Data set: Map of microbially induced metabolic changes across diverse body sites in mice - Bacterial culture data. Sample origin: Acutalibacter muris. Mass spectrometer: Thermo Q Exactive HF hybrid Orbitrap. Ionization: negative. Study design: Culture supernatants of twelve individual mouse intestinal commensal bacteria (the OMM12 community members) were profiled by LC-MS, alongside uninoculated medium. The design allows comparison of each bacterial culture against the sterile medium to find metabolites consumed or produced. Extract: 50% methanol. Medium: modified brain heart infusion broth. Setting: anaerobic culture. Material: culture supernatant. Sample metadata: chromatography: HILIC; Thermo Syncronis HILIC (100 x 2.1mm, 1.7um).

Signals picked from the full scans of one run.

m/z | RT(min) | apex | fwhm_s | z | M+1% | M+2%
267.847 | 6.67 | 1.4e4 | 3 | - | - | -
176.889 | 6.67 | 1.2e4 | 16 | - | - | -
460.646 | 6.68 | 1.1e5 | 8 | - | - | -
398.693 | 6.68 | 6.2e4 | 8 | - | - | -
446.669 | 6.68 | 5.8e4 | 9 | - | - | -
182.896 | 6.68 | 4.6e4 | 20 | - | - | -
221.902 | 6.68 | 3.9e4 | 10 | - | - | -
182.834 | 6.68 | 2.6e4 | 5 | - | - | -
286.139 | 6.68 | 2.4e4 | 6 | - | - | -
240.792 | 6.68 | 2.4e4 | 7 | - | - | -
636.518 | 6.68 | 2.2e4 | 9 | - | - | -
590.539 | 6.68 | 2.2e4 | 8 | - | - | -
304.741 | 6.68 | 1.9e4 | 8 | - | - | -
497.675 | 6.68 | 1.7e4 | 4 | - | - | -
297.099 | 6.68 | 1.6e4 | 4 | - | - | -
606.513 | 6.68 | 1.2e4 | 4 | - | - | -
492.593 | 6.68 | 1.2e4 | 8 | - | - | -
548.555 | 6.68 | 1.2e4 | 2 | - | - | -
318.808 | 6.68 | 1.1e4 | 4 | - | - | -
555.902 | 6.68 | 1.1e4 | 7 | - | - | -
176.858 | 6.68 | 1.1e4 | 3 | - | - | -
134.894 | 6.68 | 1.1e4 | 5 | - | - | -
330.752 | 6.69 | 1.2e5 | 9 | - | - | -
228.812 | 6.69 | 1.0e5 | 8 | - | - | -
164.838 | 6.69 | 1.0e5 | 5 | 1 | 10 | 32
458.649 | 6.69 | 9.3e4 | 9 | - | - | -
298.750 | 6.69 | 7.8e4 | 7 | - | - | -
214.835 | 6.69 | 7.7e4 | 10 | - | - | -
358.706 | 6.69 | 7.2e4 | 7 | - | - | -
346.726 | 6.69 | 7.2e4 | 8 | - | - | -
388.711 | 6.69 | 7.2e4 | 10 | - | - | -
302.744 | 6.69 | 7.2e4 | 8 | - | - | -
502.630 | 6.69 | 6.7e4 | 10 | - | - | -
516.607 | 6.69 | 6.7e4 | 8 | - | - | -
170.854 | 6.69 | 6.4e4 | 8 | - | - | -
520.601 | 6.69 | 6.3e4 | 8 | - | - | -
462.643 | 6.69 | 6.2e4 | 8 | - | - | -
404.684 | 6.69 | 6.1e4 | 8 | - | - | -
160.803 | 6.69 | 6.0e4 | 4 | - | - | -
162.800 | 6.69 | 5.5e4 | 4 | - | - | -
476.620 | 6.69 | 4.7e4 | 8 | - | - | -
156.877 | 6.69 | 4.6e4 | 9 | - | - | -
437.988 | 6.69 | 4.4e4 | 10 | - | - | -
356.709 | 6.69 | 4.3e4 | 7 | - | - | -
592.536 | 6.69 | 3.8e4 | 8 | - | - | -
532.581 | 6.69 | 3.7e4 | 10 | - | - | -
478.617 | 6.69 | 3.7e4 | 7 | - | - | -
440.678 | 6.69 | 3.5e4 | 9 | - | - | -
594.534 | 6.69 | 3.5e4 | 8 | - | - | -
420.658 | 6.69 | 3.5e4 | 8 | - | - | -
536.575 | 6.69 | 3.0e4 | 8 | - | - | -
332.749 | 6.69 | 2.9e4 | 10 | - | - | -
355.161 | 6.69 | 2.8e4 | 5 | - | - | -
391.137 | 6.69 | 2.7e4 | 7 | - | - | -
414.667 | 6.69 | 2.6e4 | 7 | - | - | -
558.591 | 6.69 | 2.5e4 | 8 | - | - | -
390.708 | 6.69 | 2.5e4 | 9 | - | - | -
230.809 | 6.69 | 2.5e4 | 8 | - | - | -
220.797 | 6.69 | 2.3e4 | 6 | - | - | -
596.531 | 6.69 | 2.1e4 | 8 | - | - | -
564.583 | 6.69 | 2.0e4 | 8 | - | - | -
348.723 | 6.69 | 1.8e4 | 10 | - | - | -
638.515 | 6.69 | 1.8e4 | 8 | - | - | -
455.690 | 6.69 | 1.8e4 | 3 | - | - | -
480.614 | 6.69 | 1.7e4 | 8 | - | - | -
199.751 | 6.69 | 1.6e4 | 4 | - | - | -
451.965 | 6.69 | 1.6e4 | 5 | - | - | -
434.635 | 6.69 | 1.3e4 | 7 | - | - | -
515.646 | 6.69 | 1.3e4 | 4 | - | - | -
492.719 | 6.69 | 1.3e4 | 5 | - | - | -
553.905 | 6.69 | 1.2e4 | 10 | - | - | -
499.672 | 6.69 | 1.2e4 | 3 | - | - | -
279.134 | 6.69 | 1.1e4 | 7 | - | - | -
442.675 | 6.70 | 9.7e4 | 8 | - | - | -
382.719 | 6.70 | 7.2e4 | 8 | - | - | -
418.661 | 6.70 | 5.9e4 | 8 | - | - | -
416.664 | 6.70 | 5.8e4 | 7 | - | - | -
360.703 | 6.70 | 4.9e4 | 8 | - | - | -
534.578 | 6.70 | 4.2e4 | 9 | - | - | -
474.622 | 6.70 | 3.8e4 | 8 | - | - | -
82.972 | 6.70 | 3.2e4 | 10 | - | - | -
242.789 | 6.70 | 2.9e4 | 8 | - | - | -
362.700 | 6.70 | 2.8e4 | 7 | - | - | -
448.666 | 6.70 | 2.7e4 | 9 | - | - | -
184.831 | 6.70 | 2.5e4 | 5 | - | - | -
498.636 | 6.70 | 1.9e4 | 10 | - | - | -
164.796 | 6.70 | 1.7e4 | 5 | - | - | -
174.860 | 6.70 | 1.7e4 | 7 | - | - | -
170.855 | 6.70 | 1.4e4 | 4 | - | - | -
422.655 | 6.70 | 1.3e4 | 4 | - | - | -
439.716 | 6.70 | 1.2e4 | 5 | - | - | -
434.761 | 6.70 | 1.2e4 | 4 | - | - | -
432.764 | 6.70 | 1.1e4 | 4 | - | - | -
179.859 | 6.70 | 1.1e4 | 3 | - | - | -
508.693 | 6.70 | 1.1e4 | 2 | - | - | -
576.563 | 6.71 | 5.7e4 | 10 | - | - | -
504.627 | 6.71 | 5.0e4 | 10 | - | - | -
464.640 | 6.71 | 2.8e4 | 8 | - | - | -
406.681 | 6.71 | 2.5e4 | 8 | - | - | -
197.858 | 6.71 | 2.3e4 | 4 | - | - | -
178.858 | 6.71 | 1.7e4 | 6 | - | - | -
472.625 | 6.71 | 1.7e4 | 7 | - | - | -
218.800 | 6.71 | 1.6e4 | 8 | - | - | -
205.886 | 6.71 | 1.5e4 | 5 | - | - | -
453.962 | 6.71 | 1.5e4 | 8 | - | - | -
437.719 | 6.71 | 1.4e4 | 4 | - | - | -
608.510 | 6.71 | 1.4e4 | 8 | - | - | -
244.786 | 6.71 | 1.4e4 | 9 | - | - | -
394.007 | 6.71 | 1.3e4 | 12 | - | - | -
490.596 | 6.71 | 1.3e4 | 7 | - | - | -
316.721 | 6.71 | 1.2e4 | 7 | - | - | -
508.621 | 6.71 | 1.1e4 | 3 | - | - | -
444.672 | 6.72 | 9.7e4 | 8 | - | - | -
518.604 | 6.72 | 8.4e4 | 8 | - | - | -
80.975 | 6.72 | 7.7e4 | 10 | - | - | -
500.633 | 6.72 | 5.9e4 | 9 | - | - | -
380.030 | 6.72 | 5.5e4 | 13 | 1 | 15 | -
578.560 | 6.72 | 5.5e4 | 8 | - | - | -
136.861 | 6.72 | 4.5e4 | 9 | - | - | -
456.652 | 6.72 | 4.2e4 | 9 | - | - | -
574.565 | 6.72 | 4.1e4 | 8 | - | - | -
560.589 | 6.72 | 3.8e4 | 8 | - | - | -
580.557 | 6.72 | 3.5e4 | 8 | - | - | -
562.586 | 6.72 | 3.2e4 | 10 | - | - | -
493.950 | 6.72 | 2.8e4 | 9 | - | - | -
522.598 | 6.72 | 2.7e4 | 10 | - | - | -
119.946 | 6.72 | 2.5e4 | 15 | - | - | -
180.859 | 6.72 | 2.3e4 | 8 | - | - | -
164.875 | 6.72 | 2.1e4 | 7 | - | - | -
514.610 | 6.72 | 2.1e4 | 10 | - | - | -
582.554 | 6.72 | 2.1e4 | 5 | - | - | -
195.861 | 6.72 | 2.1e4 | 8 | - | - | -
290.765 | 6.72 | 1.8e4 | 6 | - | - | -
439.985 | 6.72 | 1.7e4 | 9 | - | - | -
177.859 | 6.72 | 1.7e4 | 8 | - | - | -
511.920 | 6.72 | 1.4e4 | 7 | - | - | -
177.912 | 6.72 | 1.4e4 | 10 | - | - | -
298.941 | 6.72 | 1.3e4 | 6 | - | - | -
199.856 | 6.72 | 1.1e4 | 4 | - | - | -
92.911 | 6.73 | 8.5e4 | 6 | - | - | -
112.897 | 6.73 | 4.8e4 | 9 | - | - | -
274.791 | 6.73 | 4.4e4 | 10 | - | - | -
634.521 | 6.73 | 2.6e4 | 6 | - | - | -
164.796 | 6.73 | 1.8e4 | 4 | - | - | -
120.928 | 6.73 | 1.7e4 | 15 | - | - | -
497.944 | 6.73 | 1.7e4 | 10 | - | - | -
321.074 | 6.73 | 1.6e4 | 14 | - | - | -
336.713 | 6.73 | 1.6e4 | 7 | - | - | -
197.756 | 6.73 | 1.6e4 | 2 | - | - | -
159.844 | 6.73 | 1.6e4 | 7 | - | - | -
610.507 | 6.73 | 1.5e4 | 7 | - | - | -
223.899 | 6.73 | 1.3e4 | 10 | - | - | -
195.760 | 6.73 | 1.3e4 | 4 | - | - | -
552.549 | 6.73 | 1.1e4 | 6 | - | - | -
620.544 | 6.73 | 1.1e4 | 7 | - | - | -
694.476 | 6.73 | 1.1e4 | 8 | - | - | -
168.858 | 6.73 | 1.1e4 | 2 | - | - | -
308.779 | 6.73 | 1.1e4 | 14 | - | - | -
94.919 | 6.73 | 1.1e4 | 7 | - | - | -
350.764 | 6.74 | 2.8e4 | 13 | - | - | -
470.674 | 6.74 | 1.9e4 | 9 | - | - | -
328.113 | 6.74 | 1.4e4 | 4 | - | - | -
275.087 | 6.74 | 1.2e4 | 3 | - | - | -
499.202 | 6.75 | 1.1e5 | 4 | 1 | 20 | -
92.944 | 6.75 | 1.0e5 | 8 | - | - | -
222.029 | 6.75 | 1.0e5 | 5 | - | - | -
378.033 | 6.75 | 8.2e4 | 13 | - | - | -
94.942 | 6.75 | 6.8e4 | 7 | - | - | -
160.879 | 6.75 | 5.7e4 | 3 | - | - | -
352.761 | 6.75 | 5.4e4 | 13 | - | - | -
291.940 | 6.75 | 3.8e4 | 5 | - | - | -
429.197 | 6.75 | 3.5e4 | 3 | - | - | -
495.947 | 6.75 | 3.0e4 | 11 | - | - | -
215.867 | 6.75 | 2.6e4 | 10 | - | - | -
521.184 | 6.75 | 2.5e4 | 3 | - | - | -
200.047 | 6.75 | 2.4e4 | 5 | - | - | -
324.912 | 6.75 | 2.0e4 | 4 | - | - | -
92.920 | 6.75 | 1.8e4 | 17 | - | - | -
92.935 | 6.75 | 1.6e4 | 7 | - | - | -
632.524 | 6.75 | 1.2e4 | 8 | - | - | -
450.706 | 6.75 | 1.2e4 | 10 | - | - | -
289.943 | 6.76 | 5.0e4 | 8 | - | - | -
300.045 | 6.76 | 4.2e4 | 7 | - | - | -
435.991 | 6.76 | 3.8e4 | 12 | - | - | -
356.181 | 6.76 | 3.5e4 | 12 | - | - | -
224.026 | 6.76 | 3.3e4 | 5 | - | - | -
183.847 | 6.76 | 3.2e4 | 5 | - | - | -
412.716 | 6.76 | 2.6e4 | 9 | - | - | -
248.032 | 6.76 | 2.6e4 | 5 | - | - | -
340.781 | 6.76 | 2.4e4 | 7 | - | - | -
290.016 | 6.76 | 2.3e4 | 7 | - | - | -
299.972 | 6.76 | 2.3e4 | 5 | - | - | -
468.677 | 6.76 | 2.0e4 | 7 | - | - | -
310.776 | 6.76 | 1.6e4 | 9 | - | - | -
419.155 | 6.76 | 1.6e4 | 2 | - | - | -
650.495 | 6.76 | 1.6e4 | 9 | - | - | -
302.150 | 6.76 | 1.5e4 | 4 | - | - | -
524.595 | 6.76 | 1.2e4 | 8 | - | - | -
202.044 | 6.76 | 1.1e4 | 3 | - | - | -
472.671 | 6.76 | 1.1e4 | 7 | - | - | -
211.873 | 6.76 | 1.1e4 | 8 | - | - | -
185.844 | 6.77 | 3.0e4 | 4 | - | - | -
204.042 | 6.77 | 3.0e4 | 6 | - | - | -
326.909 | 6.77 | 1.7e4 | 4 | - | - | -
147.044 | 6.77 | 1.6e4 | 6 | - | - | -
572.568 | 6.77 | 1.3e4 | 9 | - | - | -
148.952 | 6.77 | 1.2e4 | 45 | - | - | -
310.000 | 6.77 | 1.2e4 | 6 | - | - | -
206.039 | 6.77 | 1.1e4 | 3 | - | - | -
279.108 | 6.78 | 9.5e4 | 5 | - | - | -
92.945 | 6.78 | 5.0e4 | 6 | - | - | -
506.624 | 6.78 | 2.5e4 | 10 | - | - | -
633.323 | 6.78 | 2.5e4 | 9 | - | - | -
341.145 | 6.78 | 2.0e4 | 4 | - | - | -
217.864 | 6.78 | 1.7e4 | 9 | - | - | -
358.003 | 6.78 | 1.5e4 | 10 | - | - | -
382.027 | 6.78 | 1.4e4 | 12 | - | - | -
377.122 | 6.78 | 1.4e4 | 2 | - | - | -
414.713 | 6.78 | 1.3e4 | 7 | - | - | -
300.119 | 6.79 | 5.6e4 | 5 | - | - | -
84.009 | 6.79 | 3.8e4 | 6 | - | - | -
113.008 | 6.79 | 3.7e4 | 4 | - | - | -
410.719 | 6.79 | 2.5e4 | 13 | - | - | -
452.704 | 6.79 | 2.5e4 | 9 | - | - | -
336.095 | 6.79 | 2.4e4 | 4 | - | - | -
338.784 | 6.80 | 6.1e4 | 14 | - | - | -
222.867 | 6.80 | 5.9e4 | 15 | - | - | -
394.745 | 6.80 | 3.8e4 | 9 | - | - | -
237.100 | 6.80 | 3.3e4 | 5 | - | - | -
354.758 | 6.80 | 2.8e4 | 14 | - | - | -
396.742 | 6.80 | 2.7e4 | 11 | 2 | 77 | -
489.270 | 6.80 | 2.4e4 | 7 | - | - | -
282.822 | 6.80 | 2.4e4 | 12 | - | - | -
392.748 | 6.80 | 1.8e4 | 9 | - | - | -
408.722 | 6.80 | 1.5e4 | 7 | - | - | -
525.246 | 6.80 | 1.4e4 | 6 | - | - | -
480.703 | 6.80 | 1.1e4 | 6 | - | - | -
298.796 | 6.80 | 1.1e4 | 7 | - | - | -
495.203 | 6.80 | 1.1e4 | 7 | - | - | -
334.790 | 6.81 | 4.5e4 | 14 | - | - | -
454.701 | 6.81 | 2.3e4 | 9 | - | - | -
105.957 | 6.81 | 1.5e4 | 17 | - | - | -
517.184 | 6.81 | 1.3e4 | 10 | - | - | -
318.808 | 6.81 | 1.1e4 | 6 | - | - | -
280.825 | 6.82 | 1.1e5 | 11 | - | - | -
336.787 | 6.82 | 8.6e4 | 14 | - | - | -
294.802 | 6.82 | 7.9e4 | 14 | - | - | -
315.035 | 6.82 | 7.2e4 | 6 | 1 | 17 | 38
330.202 | 6.82 | 6.3e4 | 6 | 1 | 27 | -
292.805 | 6.82 | 6.1e4 | 14 | - | - | -
112.963 | 6.82 | 5.7e4 | 4 | - | - | -
234.847 | 6.82 | 4.6e4 | 14 | - | - | -
344.818 | 6.82 | 4.3e4 | 10 | - | - | -
366.178 | 6.82 | 3.7e4 | 4 | - | - | -
348.813 | 6.82 | 2.8e4 | 9 | - | - | -
102.937 | 6.82 | 2.7e4 | 5 | - | - | -
462.732 | 6.82 | 1.8e4 | 8 | - | - | -
290.927 | 6.82 | 1.8e4 | 3 | - | - | -
464.729 | 6.82 | 1.6e4 | 8 | - | - | -
364.786 | 6.82 | 1.6e4 | 8 | - | - | -
394.975 | 6.82 | 1.4e4 | 4 | - | - | -
432.774 | 6.82 | 1.3e4 | 8 | - | - | -
329.126 | 6.82 | 1.2e4 | 4 | - | - | -
372.993 | 6.82 | 1.2e4 | 4 | - | - | -
478.706 | 6.82 | 1.1e4 | 6 | - | - | -
388.160 | 6.82 | 1.1e4 | 4 | - | - | -
128.877 | 6.83 | 8.2e4 | 9 | - | - | -
235.108 | 6.83 | 7.3e4 | 5 | - | - | -
417.216 | 6.83 | 7.3e4 | 6 | 1 | 21 | -
346.815 | 6.83 | 5.6e4 | 8 | - | - | -
453.192 | 6.83 | 4.5e4 | 3 | - | - | -
337.017 | 6.83 | 4.1e4 | 5 | - | - | -
306.828 | 6.83 | 2.8e4 | 7 | - | - | -
404.774 | 6.83 | 2.6e4 | 9 | - | - | -
279.058 | 6.83 | 2.5e4 | 7 | - | - | -
499.145 | 6.83 | 2.3e4 | 5 | - | - | -
360.792 | 6.83 | 2.1e4 | 8 | - | - | -
501.142 | 6.83 | 1.7e4 | 4 | - | - | -
402.777 | 6.83 | 1.5e4 | 8 | - | - | -
488.735 | 6.83 | 1.5e4 | 6 | - | - | -
455.189 | 6.83 | 1.4e4 | 4 | - | - | -
428.779 | 6.83 | 1.4e4 | 8 | - | - | -
472.761 | 6.83 | 1.3e4 | 8 | - | - | -
339.014 | 6.83 | 1.3e4 | 4 | - | - | -
398.739 | 6.83 | 1.3e4 | 12 | - | - | -
292.925 | 6.83 | 1.3e4 | 3 | - | - | -
456.698 | 6.83 | 1.2e4 | 8 | - | - | -
368.175 | 6.83 | 1.1e4 | 4 | - | - | -
255.959 | 6.84 | 1.1e5 | 4 | - | - | -
172.867 | 6.84 | 9.1e4 | 16 | - | - | -
441.187 | 6.84 | 7.5e4 | 5 | 1 | 16 | 30
257.956 | 6.84 | 7.2e4 | 4 | - | - | -
290.854 | 6.84 | 5.6e4 | 9 | - | - | -
419.205 | 6.84 | 5.1e4 | 5 | 1 | 24 | 27
406.771 | 6.84 | 1.9e4 | 9 | - | - | -
74.962 | 6.84 | 1.2e4 | 10 | - | - | -
162.912 | 6.85 | 9.6e4 | 16 | - | - | -
188.045 | 6.85 | 8.9e4 | 4 | - | - | -
232.896 | 6.85 | 2.8e4 | 10 | - | - | -
325.064 | 6.85 | 2.2e4 | 9 | - | - | -
416.800 | 6.85 | 1.6e4 | 6 | - | - | -
347.046 | 6.85 | 1.4e4 | 9 | - | - | -
174.864 | 6.85 | 1.4e4 | 16 | - | - | -
446.020 | 6.85 | 1.1e4 | 11 | - | - | -
529.284 | 6.86 | 8.4e4 | 3 | - | - | -
312.863 | 6.86 | 7.8e4 | 10 | - | - | -
265.987 | 6.86 | 7.2e4 | 8 | - | - | -
293.149 | 6.86 | 6.4e4 | 6 | 1 | 15 | -
310.149 | 6.86 | 3.6e4 | 3 | - | - | -
586.239 | 6.86 | 3.5e4 | 8 | - | - | -
422.834 | 6.86 | 3.4e4 | 6 | - | - | -
370.821 | 6.86 | 3.0e4 | 8 | - | - | -
190.042 | 6.86 | 2.9e4 | 4 | - | - | -
300.883 | 6.86 | 2.8e4 | 8 | - | - | -
414.803 | 6.86 | 2.8e4 | 8 | - | - | -
267.985 | 6.86 | 2.5e4 | 8 | - | - | -
556.311 | 6.86 | 2.5e4 | 11 | - | - | -
430.776 | 6.86 | 2.4e4 | 6 | - | - | -
412.806 | 6.86 | 2.1e4 | 7 | - | - | -
170.079 | 6.86 | 2.1e4 | 3 | - | - | -
358.841 | 6.86 | 2.0e4 | 7 | - | - | -
318.119 | 6.86 | 2.0e4 | 3 | - | - | -
440.805 | 6.86 | 2.0e4 | 7 | - | - | -
509.174 | 6.86 | 1.5e4 | 6 | - | - | -
172.957 | 6.86 | 1.3e4 | 3 | - | - | -
498.764 | 6.86 | 1.2e4 | 8 | - | - | -
451.215 | 6.87 | 7.6e4 | 5 | 1 | 17 | -
356.844 | 6.87 | 6.9e4 | 7 | - | - | -
366.873 | 6.87 | 6.7e4 | 8 | - | - | -
354.847 | 6.87 | 6.4e4 | 8 | - | - | -
364.197 | 6.87 | 6.2e4 | 3 | - | - | -
314.860 | 6.87 | 5.7e4 | 9 | - | - | -
286.176 | 6.87 | 5.3e4 | 7 | - | - | -
380.850 | 6.87 | 4.2e4 | 9 | - | - | -
424.831 | 6.87 | 3.4e4 | 8 | - | - | -
179.055 | 6.87 | 3.1e4 | 10 | - | - | -
372.818 | 6.87 | 3.1e4 | 8 | - | - | -
296.064 | 6.87 | 3.0e4 | 8 | - | - | -
382.847 | 6.87 | 2.6e4 | 9 | - | - | -
146.982 | 6.87 | 2.6e4 | 11 | - | - | -
438.808 | 6.87 | 1.9e4 | 7 | - | - | -
181.071 | 6.87 | 1.5e4 | 4 | - | - | -
588.236 | 6.87 | 1.5e4 | 7 | - | - | -
519.202 | 6.87 | 1.5e4 | 6 | - | - | -
415.200 | 6.87 | 1.4e4 | 12 | - | - | -
482.790 | 6.87 | 1.4e4 | 8 | - | - | -
298.061 | 6.87 | 1.1e4 | 7 | - | - | -
374.815 | 6.87 | 1.1e4 | 6 | - | - | -
474.758 | 6.87 | 1.0e4 | 5 | - | - | -
459.226 | 6.88 | 1.1e5 | 10 | 1 | 22 | -
111.020 | 6.88 | 7.6e4 | 4 | - | - | -
155.009 | 6.88 | 6.9e4 | 4 | - | - | -
388.062 | 6.88 | 4.8e4 | 14 | - | - | -
157.870 | 6.88 | 4.6e4 | 3 | - | - | -
247.111 | 6.88 | 2.7e4 | 6 | - | - | -
150.055 | 6.88 | 2.6e4 | 19 | - | - | -
336.166 | 6.88 | 2.3e4 | 4 | - | - | -
492.819 | 6.88 | 1.9e4 | 5 | - | - | -
390.059 | 6.88 | 1.8e4 | 13 | - | - | -
368.870 | 6.88 | 1.4e4 | 7 | - | - | -
506.795 | 6.88 | 1.3e4 | 5 | - | - | -
426.828 | 6.88 | 1.3e4 | 6 | - | - | -
328.837 | 6.88 | 1.2e4 | 7 | - | - | -
270.878 | 6.88 | 1.1e4 | 11 | - | - | -
364.876 | 6.89 | 1.0e5 | 8 | - | - | -
254.904 | 6.89 | 1.0e5 | 10 | - | - | -
227.139 | 6.89 | 5.7e4 | 21 | 1 | 13 | -
432.863 | 6.89 | 5.1e4 | 7 | - | - | -
434.860 | 6.89 | 3.5e4 | 7 | - | - | -
256.901 | 6.89 | 2.9e4 | 10 | - | - | -
450.834 | 6.89 | 2.5e4 | 7 | - | - | -
490.822 | 6.89 | 1.7e4 | 6 | - | - | -
302.161 | 6.89 | 1.7e4 | 3 | - | - | -
222.996 | 6.89 | 1.6e4 | 3 | - | - | -
508.792 | 6.89 | 1.5e4 | 5 | - | - | -
587.242 | 6.89 | 1.2e4 | 9 | - | - | -
374.831 | 6.89 | 1.2e4 | 6 | - | - | -
250.883 | 6.89 | 1.1e4 | 6 | - | - | -
112.963 | 6.90 | 7.7e4 | 7 | - | - | -
448.837 | 6.90 | 3.2e4 | 7 | - | - | -
229.155 | 6.90 | 2.8e4 | 13 | - | - | -
248.886 | 6.90 | 2.7e4 | 10 | - | - | -
502.847 | 6.90 | 1.8e4 | 6 | - | - | -
112.976 | 6.90 | 1.4e4 | 10 | - | - | -
113.007 | 6.91 | 1.1e5 | 8 | - | - | -
324.888 | 6.91 | 3.6e4 | 8 | - | - | -
159.868 | 6.91 | 3.4e4 | 3 | - | - | -
500.850 | 6.91 | 2.9e4 | 6 | - | - | -
516.824 | 6.91 | 2.2e4 | 5 | - | - | -
584.811 | 6.91 | 1.3e4 | 4 | - | - | -
518.821 | 6.91 | 1.3e4 | 6 | - | - | -
406.852 | 6.91 | 1.2e4 | 10 | - | - | -
390.879 | 6.93 | 8.6e4 | 8 | 1 | 6 | 35
458.866 | 6.93 | 7.0e4 | 7 | - | - | -
510.879 | 6.93 | 5.7e4 | 7 | - | - | -
180.066 | 6.93 | 3.2e4 | 6 | - | - | -
316.873 | 6.93 | 3.0e4 | 10 | - | - | -
594.840 | 6.93 | 2.2e4 | 7 | - | - | -
456.049 | 6.93 | 2.1e4 | 10 | - | - | -
527.213 | 6.93 | 2.0e4 | 10 | - | - | -
